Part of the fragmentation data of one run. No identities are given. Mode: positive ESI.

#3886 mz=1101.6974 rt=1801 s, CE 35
665.2756   100
666.3196   32
1043.3519   31
647.2968   27
1083.4954   20
892.4545   13
485.2732   12
486.2021   9
607.2620   9
648.3823   8
1084.6276   8
1044.6808   5
891.5360   5
745.2167   5

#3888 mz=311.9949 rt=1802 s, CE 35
246.1012   100
284.0305   84
281.9744   50
269.8668   46
247.1011   41
283.0700   33
204.0062   32
248.1503   29
267.9318   18
244.0520   17
268.9599   15
245.0760   14
285.0587   10
177.1172   10

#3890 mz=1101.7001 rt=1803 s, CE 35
665.2690   100
1043.4248   39
666.2808   26
1083.6044   25
647.1953   20
892.2786   15
485.3326   15
1084.6077   12
607.2295   10
1044.4230   9
486.2321   9
648.2533   8
891.3704   7
810.6093   6

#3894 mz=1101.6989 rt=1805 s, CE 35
665.2759   100
666.2816   40
1043.4200   30
647.2325   23
1083.6036   22
1044.5017   21
1084.6981   14
485.2825   12
892.3568   11
607.2036   10
648.3101   9
834.4578   7
486.2132   7
667.3947   7

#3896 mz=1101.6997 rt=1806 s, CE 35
665.3117   100
1043.3735   39
1083.5814   26
666.3194   25
647.2384   22
892.4078   16
1084.6633   12
485.2960   11
1044.4890   10
607.1321   9
486.3153   9
648.3148   7
339.2648   6
834.3350   6

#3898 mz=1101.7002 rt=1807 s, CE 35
665.2985   100
1043.4734   38
666.3223   37
647.2937   23
1083.4702   22
892.4143   17
1084.6322   15
486.2151   14
607.3209   13
485.2526   12
1044.4015   11
648.3732   7
339.1255   6
834.3588   6

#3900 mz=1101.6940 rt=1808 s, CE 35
665.2457   100
1043.4089   41
666.3419   29
1083.5894   21
647.2990   21
892.4252   15
485.2167   13
607.4136   12
1084.6603   12
486.3407   10
648.3463   10
1044.4633   7
504.1995   6
891.3943   5

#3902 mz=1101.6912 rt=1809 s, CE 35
665.2505   100
1043.3735   35
666.2436   28
647.3021   22
1083.5287   19
892.2880   17
485.2047   13
1084.4976   12
486.2163   10
607.2765   9
891.3101   7
648.3896   7
339.2531   6
1044.4198   6

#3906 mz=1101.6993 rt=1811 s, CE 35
665.2515   100
1043.4211   33
666.3938   23
1083.4845   22
647.2838   19
892.3357   14
485.3415   12
1084.6898   12
607.2961   9
486.2827   9
1044.4283   7
834.2777   6
648.2826   5
339.1627   5

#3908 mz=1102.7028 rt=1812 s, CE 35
665.2563   100
1043.4142   31
666.3136   27
1044.4473   22
647.2816   18
1083.5577   17
892.3812   15
1084.5809   14
485.3393   12
607.3284   8
648.3381   8
486.2659   7
893.3989   7
339.1419   6

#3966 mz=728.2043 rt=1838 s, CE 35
516.8773   100
544.4366   98
678.6290   59
383.1925   43
331.1660   37
391.0714   24
677.8391   19
516.2686   18
524.5284   14
543.2953   11
695.7474   10
562.7880   6

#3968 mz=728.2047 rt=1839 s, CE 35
516.8846   100
544.5076   94
678.5265   70
383.1886   52
331.2422   38
391.0559   23
516.2567   21
543.4893   16
524.5731   12
677.6928   9
696.0219   9
562.6329   7
695.3994   5

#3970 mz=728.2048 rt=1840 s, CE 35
516.9095   100
544.4785   93
678.4449   75
383.2054   42
331.1620   41
391.0687   23
543.3536   15
516.0870   12
524.7660   9
562.4653   8
695.9473   7

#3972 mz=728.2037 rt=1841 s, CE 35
516.8589   100
544.4364   86
678.5045   54
383.1068   38
331.1783   35
391.1017   17
543.2206   9
677.7072   9
524.8003   6
562.5015   5
695.9371   5
677.0239   4

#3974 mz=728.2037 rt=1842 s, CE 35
516.7791   100
544.4819   83
678.5693   72
383.0963   44
331.1432   35
391.0318   25
543.6189   21
516.0903   12
524.6291   10
677.5088   9
695.8522   8
562.5685   8
542.6821   6

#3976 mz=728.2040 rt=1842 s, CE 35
516.8514   100
544.5193   91
678.6525   62
383.1171   45
331.1817   36
390.9455   23
516.2372   21
543.5811   18
677.8472   16
524.4834   9
695.7184   9
562.6894   7

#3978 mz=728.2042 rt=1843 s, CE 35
544.5190   100
517.0618   88
678.6848   66
383.1816   49
331.1948   41
516.4000   40
391.0899   30
677.8643   13
543.3486   11
524.7164   10
695.7029   9
562.6349   6
542.5997   5
677.1595   4

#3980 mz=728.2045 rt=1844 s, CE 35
516.8764   100
678.5990   67
544.6924   60
383.2029   42
544.0624   38
331.2860   37
390.9677   21
516.2672   18
524.6226   12
543.0721   11
677.8180   11
695.8135   9
562.4941   6
677.0996   4

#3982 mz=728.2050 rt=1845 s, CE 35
544.4055   100
516.9637   98
678.5707   70
383.1824   49
331.1188   39
391.0206   26
516.2545   19
543.1687   13
695.7064   10
524.6564   9
677.6658   6
562.3168   5

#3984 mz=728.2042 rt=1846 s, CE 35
516.7457   100
544.3802   74
678.4606   58
383.0574   40
331.1689   32
391.0792   24
543.1443   9
524.7386   8
515.9988   7
695.8316   7
562.1537   7
677.5394   6

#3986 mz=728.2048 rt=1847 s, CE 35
516.7819   100
544.5522   81
678.5814   56
383.1185   40
331.1552   33
391.0052   21
543.4631   12
524.6403   9
677.4391   9
695.7117   7
515.9902   6
542.6285   5
562.7515   4

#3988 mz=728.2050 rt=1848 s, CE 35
516.9768   100
544.3623   97
678.7141   54
383.1555   46
331.1224   39
390.9785   21
677.8829   17
516.1631   14
524.4449   10
562.5072   8
695.8395   8

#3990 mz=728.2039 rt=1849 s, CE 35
516.7560   100
544.3719   77
678.7188   41
383.1302   37
331.1330   31
677.9753   20
390.9764   19
524.6478   9
695.7239   6
562.4762   5

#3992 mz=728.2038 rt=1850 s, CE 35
516.7626   100
544.6581   66
678.5105   49
383.1766   38
331.1788   29
543.5517   21
391.0174   19
677.8876   8
695.6891   8
524.6686   8
677.2319   6
562.5072   4

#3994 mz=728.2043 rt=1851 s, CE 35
544.4462   100
517.0034   98
678.4017   75
383.1249   49
331.1487   32
516.3141   30
391.0149   25
543.1998   16
695.8677   11
524.6982   10
677.3550   5
562.1925   4

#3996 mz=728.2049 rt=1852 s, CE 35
516.7441   100
544.5893   60
678.5649   52
383.1773   39
331.0463   24
543.7296   21
391.1013   17
677.6235   10
695.7477   8
524.7531   8
542.7171   4

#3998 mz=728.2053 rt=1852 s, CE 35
516.7808   100
544.3567   92
678.3540   51
383.1075   42
390.9745   22
331.1590   18
695.9548   9
524.7693   9
542.7165   6
677.4812   5
562.5524   5

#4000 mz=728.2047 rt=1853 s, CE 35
516.7831   100
544.4470   76
678.4301   45
383.1750   32
390.9866   15
331.2005   10
543.2004   8
695.8173   7
524.7355   7
677.4807   6

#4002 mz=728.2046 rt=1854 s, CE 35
544.3028   100
516.9268   98
678.5237   50
383.2047   40
391.0210   19
516.1451   15
331.1370   10
695.8783   10
524.6508   8
677.6466   6
562.4547   5

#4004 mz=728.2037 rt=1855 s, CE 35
544.2664   100
516.8217   91
383.1924   34
678.1199   29
678.8124   20
390.9488   19
516.2192   15
695.8127   10
524.5746   10
331.2368   8
677.1436   5

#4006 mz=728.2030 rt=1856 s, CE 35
516.7834   100
544.4771   83
678.4255   46
383.1357   35
543.8123   21
390.9404   20
695.9176   15
516.0530   9
542.9948   9
677.5540   9
524.6628   8
331.0695   6

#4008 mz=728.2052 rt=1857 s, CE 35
516.7990   100
544.4596   91
678.4276   43
383.1717   29
391.0759   16
543.2741   14
695.6826   12
516.1147   11
524.4414   9
331.1454   6
677.1232   5

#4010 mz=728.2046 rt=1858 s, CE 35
516.7595   100
544.3784   87
678.5073   36
383.1163   34
391.1167   19
695.8416   12
677.7626   9
542.6250   7
524.6574   7
331.1567   6
543.3270   4

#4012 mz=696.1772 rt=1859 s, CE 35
516.8840   100
383.1403   66
544.3516   60
516.2556   21
390.9736   18
517.9000   7
678.3625   5
384.2559   4

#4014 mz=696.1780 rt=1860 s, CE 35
516.8656   100
383.1262   63
544.5255   49
516.2497   19
390.9572   18
543.6970   12
524.4709   7
384.1479   5
678.2404   5

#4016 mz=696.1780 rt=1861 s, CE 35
516.8340   100
544.5490   62
383.1071   60
390.9515   17
516.1978   12
543.1494   8
517.9141   8
384.2021   6
524.6489   5
678.0253   5

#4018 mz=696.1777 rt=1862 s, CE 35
516.8347   100
383.1309   60
544.4932   55
390.9673   18
516.1748   13
543.6198   11
384.1487   5
524.6561   5

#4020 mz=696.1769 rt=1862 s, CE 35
516.7876   100
383.0922   57
544.5533   42
543.6979   18
391.1631   16
524.5813   6
678.5181   4

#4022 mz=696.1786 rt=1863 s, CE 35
516.7739   100
544.4089   61
383.0906   60
391.0082   21
516.1055   10
543.2546   9
524.5380   7
678.5286   6
517.9525   6
384.1043   4

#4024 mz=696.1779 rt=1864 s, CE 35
516.7827   100
383.1324   51
544.4419   51
390.9916   16
517.8558   7
524.4760   6
543.4606   6
542.7789   5
384.1906   4

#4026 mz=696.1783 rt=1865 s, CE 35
516.7433   100
383.1052   55
544.4413   48
390.9736   19
543.4004   11
524.7395   6
678.5642   4

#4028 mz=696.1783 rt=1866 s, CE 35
516.7172   100
383.1130   52
544.5343   45
543.7736   18
391.0123   18
517.8120   5
524.7073   5

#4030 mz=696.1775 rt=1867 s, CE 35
516.7267   100
544.4291   53
383.0853   53
391.0289   23
543.2565   9
524.6755   5

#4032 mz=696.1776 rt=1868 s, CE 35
516.8824   100
544.5280   63
383.1276   61
390.9552   31
516.2424   18
543.5112   12
524.5134   9
517.8564   5

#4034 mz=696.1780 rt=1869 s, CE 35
516.8098   100
544.4957   56
383.0611   49
391.0147   28
543.4794   11
524.5519   9
678.3785   6

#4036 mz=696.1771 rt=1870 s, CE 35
516.8345   100
544.4414   76
383.0673   62
391.0268   45
524.7393   10
516.1666   10
678.2482   7
411.1798   5
373.1355   4

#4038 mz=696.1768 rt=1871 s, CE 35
516.7812   100
544.5684   83
383.1187   63
390.9896   51
524.6409   14
516.0758   11
543.3899   11
411.1134   9
373.1803   7
517.8317   6
678.4624   5
392.1031   5
275.0902   4

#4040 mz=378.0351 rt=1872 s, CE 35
309.9915   100
309.0505   19
311.0708   12
307.9438   9

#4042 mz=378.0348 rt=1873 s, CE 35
309.9552   100
308.0189   28
308.9863   14
311.0118   11

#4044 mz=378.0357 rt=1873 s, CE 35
310.0147   100
309.2001   23
311.0525   12
307.9542   7

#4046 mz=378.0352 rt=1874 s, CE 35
310.0050   100
309.2081   23
310.9958   13
307.9805   8

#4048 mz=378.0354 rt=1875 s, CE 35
310.0034   100
309.2066   24
307.9558   16
310.9945   12

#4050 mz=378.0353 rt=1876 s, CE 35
309.9936   100
309.1870   22
311.0641   12
307.9700   10

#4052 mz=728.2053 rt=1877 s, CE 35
331.1173   100
544.6259   25
678.4131   13
383.1482   6

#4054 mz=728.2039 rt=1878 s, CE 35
331.0719   100
544.6133   23
678.4192   13
383.0956   5

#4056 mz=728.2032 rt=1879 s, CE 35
331.0774   100
544.6157   21
678.5795   10
383.2133   4
543.7549   4

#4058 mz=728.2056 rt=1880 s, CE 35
331.1021   100
544.6628   20
678.4860   11
543.9519   5
383.2238   4

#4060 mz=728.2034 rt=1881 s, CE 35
331.0562   100
544.6165   23
678.5334   13
383.1745   4

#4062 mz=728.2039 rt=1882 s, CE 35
331.0854   100
544.6669   21
678.5040   14
543.9236   5

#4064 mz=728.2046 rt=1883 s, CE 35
331.0822   100
544.6722   24
678.4114   14
383.1011   5

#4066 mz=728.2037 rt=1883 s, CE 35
331.0615   100
544.6640   23
678.5264   12
543.7628   5
383.1114   4

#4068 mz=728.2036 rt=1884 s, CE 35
331.1053   100
544.6998   24
678.6375   12
677.9274   6
543.9369   5

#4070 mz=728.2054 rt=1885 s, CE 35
331.1166   100
544.6793   21
678.3619   15
383.1071   4
543.7882   4

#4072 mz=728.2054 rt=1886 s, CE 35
331.0977   100
544.6592   23
678.5459   16
383.1512   5

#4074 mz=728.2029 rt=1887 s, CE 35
331.0983   100
544.6587   22
678.5541   12
383.1590   5

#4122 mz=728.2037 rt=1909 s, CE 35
678.5645   100
331.0771   71
516.7844   57
544.6655   51
383.0777   22
543.6343   14
391.0287   14
677.7764   13
562.6847   12
695.7089   7

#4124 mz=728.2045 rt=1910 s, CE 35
678.6876   100
331.0908   63
544.4824   56
516.9670   40
383.0578   23
516.3378   16
391.0839   13
562.6256   13
677.7948   11
543.2148   7
695.7852   6
524.7784   5

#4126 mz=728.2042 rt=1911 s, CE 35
678.6644   100
331.2015   79
544.4415   78
516.7356   66
677.9828   30
383.0769   29
562.6857   19
391.1140   14
543.3728   6
524.7621   6
695.7779   5

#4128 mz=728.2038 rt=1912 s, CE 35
678.5950   100
331.1676   68
544.5502   67
516.9763   54
383.1477   23
677.8181   19
391.1144   16
562.6856   11
516.2638   10
543.3886   6
524.6553   6
695.7687   5

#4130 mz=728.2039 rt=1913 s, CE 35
678.6637   100
544.5229   75
331.1301   74
516.9484   56
678.0397   30
383.1668   27
391.0665   17
562.7020   16
516.2200   12
524.6952   7
695.7004   6
543.0732   6

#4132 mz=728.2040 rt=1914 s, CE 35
678.6474   100
544.3845   66
331.1929   64
516.8420   55
383.1346   27
677.9253   21
562.4742   14
391.0765   14
516.1428   8
524.6790   6
542.8881   4

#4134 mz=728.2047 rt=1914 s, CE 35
678.5816   100
331.1964   62
544.5115   58
516.8076   47
383.1973   22
391.0765   12
562.6708   11
677.7361   9
543.6057   7
695.6819   7
524.5371   6
542.7708   4

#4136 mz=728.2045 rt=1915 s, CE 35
678.6125   100
331.1291   62
516.8753   50
544.6857   47
677.9304   25
543.9026   24
383.2259   22
391.0837   14
562.5892   13
516.2294   10
524.6904   7
695.9379   6

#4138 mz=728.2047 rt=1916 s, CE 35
678.5787   100
331.1251   65
544.4717   63
517.0040   45
383.2286   27
677.8553   18
390.9820   13
516.3571   12
562.7306   11
543.2443   8
695.9238   5
524.5941   5
562.0269   4

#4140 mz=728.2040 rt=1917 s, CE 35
678.6218   100
331.1327   70
544.5609   60
516.7888   52
383.1183   25
677.9457   24
543.7123   14
390.9768   13
562.8193   12
524.6249   10
516.0909   8
695.8035   6
542.6039   5
562.0598   4

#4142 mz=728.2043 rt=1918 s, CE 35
678.6150   100
544.4982   58
331.1929   58
516.8097   53
383.0829   20
562.6563   14
391.1108   12
677.6606   9
543.3869   9

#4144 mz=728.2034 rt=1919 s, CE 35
678.6324   100
544.5978   68
331.1927   63
516.9119   57
383.1500   30
677.9163   23
391.0618   16
562.6094   11
543.6276   8
524.7238   7
695.7288   7
516.0779   6
542.9185   5

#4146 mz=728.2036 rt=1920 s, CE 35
678.5952   100
516.7858   80
544.5706   73
331.1727   72
383.1978   32
677.9261   26
391.0517   20
562.5359   17
543.6997   14
524.4846   7
695.9290   5

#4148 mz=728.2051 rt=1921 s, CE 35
678.5712   100
516.8683   62
331.1286   60
544.6426   58
383.1353   30
677.8015   15
391.0544   14
516.2443   11
543.8708   9
543.2195   9
562.6504   8
524.4890   6
562.0019   5

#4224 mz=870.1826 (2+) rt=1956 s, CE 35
699.7938   100
1058.6135   68
718.8063   31
530.1921   12
700.5585   6
341.0570   5
852.5354   5
529.2854   4
1059.8500   4

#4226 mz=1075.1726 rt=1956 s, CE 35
734.7217   100
395.0891   81
618.6160   67
733.9820   65
617.7130   35
485.1841   35
732.9758   33
600.8234   23
349.0147   16
412.9355   15
503.0103   13
616.5651   12
393.9921   11
393.1334   10

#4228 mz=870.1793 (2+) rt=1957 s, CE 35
699.7322   100
1058.6671   63
718.8698   32
530.0292   9
700.4247   8
341.0095   5
1059.7643   4

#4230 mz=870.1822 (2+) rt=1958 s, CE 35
699.7366   100
1058.7180   54
718.7617   28
1058.0875   9
700.4851   6
529.9579   6
852.5502   4
341.2558   4

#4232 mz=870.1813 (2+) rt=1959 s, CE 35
699.7495   100
1058.6819   62
718.8469   32
530.1646   12
700.4921   8
1058.0229   6
341.1987   4

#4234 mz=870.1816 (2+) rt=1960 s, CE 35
699.8196   100
1058.5995   61
718.7565   33
530.1830   8
1059.7762   6
341.1560   6
698.0502   5

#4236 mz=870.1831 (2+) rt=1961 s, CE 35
699.9120   100
1058.6420   40
718.8173   16
1059.6809   9
529.8099   6
719.7861   4
530.6755   4

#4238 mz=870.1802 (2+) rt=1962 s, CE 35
699.7837   100
1058.6252   67
718.8367   34
529.9886   12
700.5040   10
341.0368   7
697.8528   7
698.5547   6
706.1860   5
559.1945   5

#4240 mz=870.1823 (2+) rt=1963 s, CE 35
699.8745   100
1058.6014   60
718.8418   31
698.0825   19
530.0393   8
706.1920   7
698.9012   6
341.0880   5
1059.6897   4

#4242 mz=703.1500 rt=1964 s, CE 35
363.0392   100
229.1823   12

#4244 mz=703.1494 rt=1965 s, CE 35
363.0328   100
229.0670   10

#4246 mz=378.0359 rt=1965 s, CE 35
310.0139   100
309.2277   21
307.9748   20
311.0797   12

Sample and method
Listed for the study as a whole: Arabidopsis thaliana, blank sample
Mass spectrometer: LTQ-FT (Thermo Fisher Scientific)
This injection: organism: Arabidopsis thaliana; genotype: wild-type; ecotype: Col-0; tissue: leaf
Dataset: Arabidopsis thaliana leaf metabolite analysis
